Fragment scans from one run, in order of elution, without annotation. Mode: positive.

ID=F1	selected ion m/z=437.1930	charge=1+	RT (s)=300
# m/z,Relative intensity (%)
437.193,100
184.073,33
86.097,7
339.293,6
159.970,6
238.945,5
344.135,5
152.930,5
148.028,5
209.228,4
END

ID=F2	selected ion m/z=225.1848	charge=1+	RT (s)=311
# m/z,Relative intensity (%)
161.969,100
117.980,47
114.956,42
132.967,25
115.964,23
116.972,21
143.959,17
225.188,15
140.996,13
139.988,12
179.980,11
184.986,11
133.975,9
74.938,6
99.044,6
85.029,4
201.976,4
127.075,4
95.086,4
98.962,3
150.979,3
156.977,3
END

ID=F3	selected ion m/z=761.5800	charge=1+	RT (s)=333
# m/z,Relative intensity (%)
184.073,100
185.077,29
186.078,16
86.096,11
125.000,5
87.100,3
60.081,3
END

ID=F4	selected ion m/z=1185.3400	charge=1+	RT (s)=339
# m/z,Relative intensity (%)
184.073,100
146.982,48
86.096,36
185.079,5
125.001,4
95.087,4
71.074,3
597.496,3
198.091,3
81.070,2
END

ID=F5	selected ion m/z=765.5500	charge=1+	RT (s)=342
# m/z,Relative intensity (%)
184.073,100
86.096,18
146.982,15
125.000,4
185.077,3
95.085,2
583.470,2
60.081,2
END

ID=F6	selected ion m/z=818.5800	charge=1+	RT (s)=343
# m/z,Relative intensity (%)
184.073,100
86.096,25
146.982,18
185.077,6
125.000,5
635.515,2
60.082,2
END

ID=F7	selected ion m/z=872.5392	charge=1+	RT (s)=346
# m/z,Relative intensity (%)
146.982,100
86.096,54
184.073,31
621.493,16
313.277,5
314.327,5
213.984,5
95.086,5
179.955,4
78.056,4
57.016,3
END

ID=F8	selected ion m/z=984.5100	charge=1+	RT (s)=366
# m/z,Relative intensity (%)
146.982,100
86.097,42
597.496,14
780.558,8
575.513,5
95.086,5
81.070,4
71.086,4
END

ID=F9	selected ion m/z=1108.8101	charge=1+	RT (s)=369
# m/z,Relative intensity (%)
146.982,100
86.096,38
597.496,18
93.070,5
818.516,5
71.086,5
95.086,5
534.576,5
81.070,4
442.532,4
340.775,4
378.788,4
158.997,3
57.977,3
END

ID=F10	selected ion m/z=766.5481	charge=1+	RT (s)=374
# m/z,Relative intensity (%)
184.073,100
146.982,22
86.096,22
125.001,4
583.480,4
184.050,3
60.082,3
END

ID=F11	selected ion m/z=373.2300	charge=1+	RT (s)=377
# m/z,Relative intensity (%)
90.977,100
327.226,92
328.233,6
203.768,6
308.889,6
338.942,5
249.302,5
158.965,5
55.918,3
END

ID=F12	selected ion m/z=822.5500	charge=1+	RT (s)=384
# m/z,Relative intensity (%)
184.073,100
86.097,30
146.983,26
143.120,7
185.079,6
719.825,5
130.914,5
237.275,5
87.108,4
184.787,4
END

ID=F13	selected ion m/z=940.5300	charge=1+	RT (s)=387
# m/z,Relative intensity (%)
146.982,100
86.096,44
621.497,12
71.086,4
81.070,4
119.087,4
123.118,3
57.071,3
95.086,3
91.055,3
97.102,3
296.233,3
373.283,3
311.204,3
108.868,2
END

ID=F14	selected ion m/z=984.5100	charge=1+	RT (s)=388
# m/z,Relative intensity (%)
146.982,100
86.096,40
780.564,11
597.490,10
721.494,5
598.497,5
95.086,4
67.055,4
57.071,4
379.789,4
81.071,3
109.102,3
83.086,3
91.927,3
147.987,3
71.086,3
69.070,2
56.064,2
END

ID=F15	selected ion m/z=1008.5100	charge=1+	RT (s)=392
# m/z,Relative intensity (%)
146.981,100
86.096,37
91.927,9
621.494,8
565.802,7
1002.058,6
685.743,5
392.371,5
301.180,5
167.820,5
69.050,4
END

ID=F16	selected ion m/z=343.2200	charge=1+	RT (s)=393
# m/z,Relative intensity (%)
343.222,100
90.977,12
299.197,10
89.061,7
91.929,6
184.075,5
232.219,5
91.924,5
133.087,5
65.019,4
END

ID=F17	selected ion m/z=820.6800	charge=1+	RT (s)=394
# m/z,Relative intensity (%)
184.073,100
86.096,40
146.982,39
820.674,21
162.957,5
91.927,4
67.055,4
113.924,4
510.738,4
300.878,4
472.416,4
406.781,3
58.914,3
END

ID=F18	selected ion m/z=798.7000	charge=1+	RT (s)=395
# m/z,Relative intensity (%)
264.268,100
184.073,64
265.272,22
252.268,13
86.097,11
146.984,10
282.283,8
250.254,6
264.242,5
618.626,4
185.079,3
253.275,2
81.070,2
240.937,2
82.066,2
398.030,2
438.993,2
END

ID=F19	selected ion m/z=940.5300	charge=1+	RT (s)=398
# m/z,Relative intensity (%)
146.982,100
86.096,53
621.495,14
81.070,5
95.086,4
107.087,4
622.493,4
804.570,4
57.071,4
67.055,3
781.439,3
378.124,3
91.928,3
207.143,3
74.971,2
END

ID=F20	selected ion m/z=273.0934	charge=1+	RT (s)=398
# m/z,Relative intensity (%)
273.094,100
150.102,6
233.077,1
90.977,1
93.935,1
87.025,1
103.851,1
END

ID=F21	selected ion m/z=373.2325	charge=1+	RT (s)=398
# m/z,Relative intensity (%)
90.977,100
327.226,85
373.236,22
328.235,15
269.758,3
265.954,3
57.980,2
END

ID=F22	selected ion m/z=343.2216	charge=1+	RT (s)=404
# m/z,Relative intensity (%)
343.222,100
299.199,13
90.977,10
89.060,6
224.816,6
186.901,6
184.076,6
180.234,5
92.025,5
54.066,5
END

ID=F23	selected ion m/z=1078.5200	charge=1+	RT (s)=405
# m/z,Relative intensity (%)
146.982,100
86.096,52
91.925,13
427.964,8
381.263,8
END

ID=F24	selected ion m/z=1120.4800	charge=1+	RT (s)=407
# m/z,Relative intensity (%)
146.981,100
86.097,30
91.927,13
780.568,10
285.121,8
597.495,8
797.557,7
876.506,7
828.468,7
628.870,6
415.336,6
231.194,6
610.211,6
249.762,6
598.332,6
54.050,6
71.978,5
END

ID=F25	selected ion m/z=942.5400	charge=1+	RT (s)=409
# m/z,Relative intensity (%)
146.982,100
86.096,44
623.509,10
624.506,7
747.493,5
95.086,4
81.071,3
806.584,3
490.549,3
463.828,3
278.786,3
506.775,3
188.237,3
END

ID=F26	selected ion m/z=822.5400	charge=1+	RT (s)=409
# m/z,Relative intensity (%)
184.073,100
86.096,58
146.982,44
125.001,9
162.957,8
509.684,7
163.834,7
218.771,7
600.720,7
93.978,6
90.061,6
111.997,6
337.075,6
END

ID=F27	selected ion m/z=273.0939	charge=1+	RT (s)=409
# m/z,Relative intensity (%)
273.094,100
150.105,3
233.079,1
87.870,1
END

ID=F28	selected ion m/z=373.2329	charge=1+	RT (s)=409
# m/z,Relative intensity (%)
90.977,100
327.226,89
373.235,24
328.229,21
91.927,4
298.098,3
308.145,3
310.081,3
147.101,3
144.094,3
79.910,3
241.740,3
59.050,2
END

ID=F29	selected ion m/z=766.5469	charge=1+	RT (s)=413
# m/z,Relative intensity (%)
184.073,100
146.982,19
86.096,16
125.000,6
185.079,3
END

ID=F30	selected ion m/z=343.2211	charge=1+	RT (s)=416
# m/z,Relative intensity (%)
343.222,100
90.977,24
299.200,23
119.048,6
114.100,5
73.089,4
END

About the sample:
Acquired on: Q Exactive
Study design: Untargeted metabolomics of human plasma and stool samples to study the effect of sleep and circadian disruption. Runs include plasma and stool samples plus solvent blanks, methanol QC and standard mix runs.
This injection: run type: blank; method: C18 RP-UHPLC, positive mode, Q Exactive
Project: ONR HumanStudy
Tags: Sleep
MassIVE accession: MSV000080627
